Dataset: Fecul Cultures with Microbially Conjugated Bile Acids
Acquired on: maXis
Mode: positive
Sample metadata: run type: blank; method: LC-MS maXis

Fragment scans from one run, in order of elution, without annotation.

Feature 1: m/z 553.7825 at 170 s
102.056 [14%]
127.084 [24%]
129.101 [90%]
157.095 [100%]
186.086 [13%]
187.070 [17%]
285.152 [15%]
286.136 [20%]
329.188 [29%]
333.154 [12%]
343.163 [11%]
383.201 [14%]
497.266 [14%]
553.781 [13%]

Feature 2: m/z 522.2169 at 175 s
86.061 [11%]
129.099 [6%]
143.116 [7%]
171.077 [10%]
183.145 [6%]
195.109 [5%]
195.156 [5%]
205.086 [10%]
229.100 [6%]
240.129 [6%]
244.089 [5%]
318.129 [100%]
319.131 [12%]
320.132 [7%]

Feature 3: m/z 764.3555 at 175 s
155.084 [8%]
171.076 [15%]
189.086 [13%]
229.122 [6%]
260.122 [100%]
261.125 [6%]
266.128 [6%]
300.126 [6%]
318.129 [7%]
373.208 [6%]
426.156 [8%]
436.167 [10%]
761.360 [6%]
764.348 [25%]

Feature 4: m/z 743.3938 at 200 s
171.075 [13%]
189.088 [14%]
197.156 [8%]
205.085 [8%]
256.165 [8%]
285.190 [14%]
313.182 [31%]
314.192 [11%]
318.130 [100%]
327.204 [16%]
398.274 [17%]
426.268 [25%]
427.273 [13%]
743.398 [16%]

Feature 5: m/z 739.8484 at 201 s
120.079 [7%]
189.085 [100%]
190.088 [11%]
191.088 [8%]
301.098 [6%]
318.126 [20%]
398.273 [9%]
411.213 [6%]
426.267 [33%]
468.208 [7%]
489.234 [6%]
538.459 [6%]
603.279 [12%]
731.376 [7%]

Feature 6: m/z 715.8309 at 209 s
132.064 [7%]
171.074 [21%]
260.124 [100%]
261.128 [8%]
295.125 [7%]
297.118 [6%]
368.203 [7%]
372.152 [13%]
374.167 [7%]
413.236 [6%]
523.233 [6%]
577.267 [20%]
620.061 [7%]
655.304 [9%]

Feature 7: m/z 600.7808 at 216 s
133.065 [7%]
157.059 [7%]
173.092 [100%]
177.098 [8%]
178.107 [6%]
228.099 [7%]
256.169 [5%]
285.169 [5%]
313.168 [5%]
460.250 [14%]
461.278 [5%]
488.251 [7%]
533.242 [6%]
541.225 [18%]

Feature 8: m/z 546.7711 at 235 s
104.051 [9%]
159.090 [27%]
183.149 [15%]
188.070 [100%]
189.075 [13%]
205.096 [68%]
206.110 [8%]
211.143 [33%]
217.080 [11%]
318.189 [9%]
415.231 [16%]
416.236 [7%]
442.245 [7%]
529.265 [7%]

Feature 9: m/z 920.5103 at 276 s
230.113 [66%]
296.171 [63%]
300.161 [45%]
303.095 [46%]
342.181 [52%]
386.996 [62%]
491.214 [95%]
583.326 [100%]
843.531 [45%]
879.598 [49%]

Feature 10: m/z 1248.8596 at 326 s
373.273 [8%]
426.320 [20%]
427.323 [16%]
428.326 [7%]
431.276 [37%]
432.278 [8%]
817.579 [9%]
818.587 [23%]
819.588 [19%]
835.615 [10%]
836.617 [9%]
839.564 [100%]
840.568 [59%]
841.570 [16%]

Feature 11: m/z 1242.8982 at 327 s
355.262 [4%]
373.273 [12%]
374.273 [3%]
426.320 [78%]
427.323 [21%]
428.327 [3%]
799.571 [4%]
817.581 [100%]
818.585 [51%]
819.588 [15%]
834.609 [58%]
835.612 [28%]
836.614 [8%]
839.566 [10%]

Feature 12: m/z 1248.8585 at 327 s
373.271 [9%]
426.318 [20%]
427.324 [17%]
428.324 [7%]
431.274 [39%]
432.275 [10%]
817.583 [10%]
818.588 [23%]
819.590 [20%]
835.611 [8%]
836.619 [11%]
839.564 [100%]
840.567 [52%]
841.570 [16%]

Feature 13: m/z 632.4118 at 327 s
245.152 [4%]
355.261 [100%]
356.265 [18%]
357.263 [5%]
373.272 [45%]
374.276 [8%]
410.258 [3%]
419.773 [3%]
431.273 [12%]
432.278 [4%]
447.234 [4%]
465.245 [16%]
623.399 [3%]
632.418 [6%]

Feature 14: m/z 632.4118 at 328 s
223.095 [5%]
337.249 [5%]
338.253 [3%]
355.264 [100%]
356.265 [31%]
357.277 [3%]
373.273 [38%]
374.277 [12%]
428.775 [3%]
431.278 [16%]
447.241 [8%]
465.249 [17%]
466.257 [4%]
632.416 [6%]

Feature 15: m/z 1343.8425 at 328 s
431.269 [4%]
432.269 [2%]
839.565 [100%]
840.571 [47%]
841.570 [18%]
842.569 [3%]
937.525 [2%]

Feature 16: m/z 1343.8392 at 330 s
120.078 [4%]
274.097 [4%]
431.272 [11%]
453.239 [5%]
529.247 [4%]
839.567 [100%]
840.570 [73%]
841.564 [21%]
842.551 [3%]
993.423 [3%]
1123.901 [4%]
1190.625 [3%]
1208.861 [4%]
1259.828 [4%]

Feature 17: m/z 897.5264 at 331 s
86.098 [8%]
129.069 [6%]
136.079 [9%]
349.222 [6%]
367.224 [5%]
431.279 [23%]
432.281 [13%]
489.233 [100%]
489.312 [5%]
490.239 [37%]
491.240 [23%]
492.217 [8%]
545.233 [5%]
547.300 [5%]

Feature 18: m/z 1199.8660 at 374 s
415.281 [96%]
416.284 [26%]
417.288 [4%]
433.291 [14%]
434.294 [5%]
807.575 [100%]
808.578 [52%]
809.583 [15%]

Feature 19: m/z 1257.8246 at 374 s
469.192 [3%]
473.242 [100%]
474.248 [20%]
475.244 [25%]
476.235 [7%]
808.584 [6%]
829.572 [5%]
830.580 [4%]
865.529 [25%]
866.539 [11%]
867.529 [11%]
867.577 [5%]

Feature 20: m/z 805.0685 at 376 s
357.278 [10%]
358.283 [2%]
375.288 [3%]
410.323 [5%]
415.280 [100%]
416.282 [18%]
433.292 [16%]
434.297 [2%]
608.418 [3%]
608.919 [5%]

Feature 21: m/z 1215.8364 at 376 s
431.252 [23%]
432.258 [8%]
433.247 [4%]
823.536 [100%]
824.537 [66%]
825.536 [15%]
826.552 [2%]
1215.836 [4%]

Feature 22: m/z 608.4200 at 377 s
181.085 [4%]
213.110 [3%]
215.084 [4%]
247.175 [4%]
339.265 [10%]
357.278 [100%]
358.281 [37%]
359.285 [9%]
412.276 [6%]
412.773 [6%]
431.254 [3%]
449.253 [15%]
467.262 [5%]
608.421 [4%]

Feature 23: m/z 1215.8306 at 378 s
431.250 [20%]
432.258 [9%]
433.254 [3%]
823.538 [100%]
824.538 [58%]
825.550 [15%]
829.550 [4%]
1161.247 [3%]
1215.813 [2%]

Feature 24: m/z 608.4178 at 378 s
194.124 [5%]
213.165 [5%]
287.209 [6%]
309.164 [6%]
339.265 [8%]
357.273 [100%]
358.278 [26%]
359.285 [9%]
412.766 [9%]
449.254 [7%]
467.263 [12%]
581.410 [6%]
600.417 [6%]
608.423 [4%]

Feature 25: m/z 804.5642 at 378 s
357.278 [5%]
375.287 [2%]
410.324 [5%]
413.264 [2%]
415.280 [100%]
416.283 [18%]
433.292 [16%]
434.298 [3%]
608.418 [3%]
608.919 [3%]

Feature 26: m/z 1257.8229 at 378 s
473.240 [100%]
474.242 [22%]
475.238 [24%]
476.239 [4%]
808.582 [2%]
829.564 [4%]
865.536 [24%]
866.536 [12%]
867.530 [12%]
868.547 [2%]

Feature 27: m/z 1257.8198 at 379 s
471.224 [3%]
473.237 [100%]
474.242 [28%]
475.235 [25%]
476.238 [8%]
829.559 [5%]
865.528 [22%]
866.529 [9%]
867.528 [8%]
868.535 [3%]

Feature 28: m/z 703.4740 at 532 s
123.044 [29%]
135.081 [8%]
137.057 [9%]
151.074 [10%]
163.076 [10%]
184.073 [79%]
253.106 [10%]
285.127 [11%]
305.140 [10%]
307.186 [8%]
311.145 [12%]
365.201 [10%]
391.237 [10%]
703.477 [100%]

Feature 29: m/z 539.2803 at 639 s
123.040 [5%]
181.044 [4%]
181.091 [4%]
182.089 [7%]
195.093 [5%]
205.151 [5%]
209.075 [6%]
223.089 [6%]
237.110 [5%]
281.295 [12%]
282.275 [100%]
283.281 [16%]
299.303 [16%]
323.140 [5%]

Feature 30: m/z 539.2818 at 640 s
179.067 [8%]
209.074 [11%]
237.107 [12%]
251.128 [8%]
253.136 [7%]
277.141 [9%]
281.131 [8%]
281.290 [24%]
282.278 [100%]
283.278 [31%]
299.305 [8%]
310.308 [9%]
379.174 [8%]
539.275 [9%]
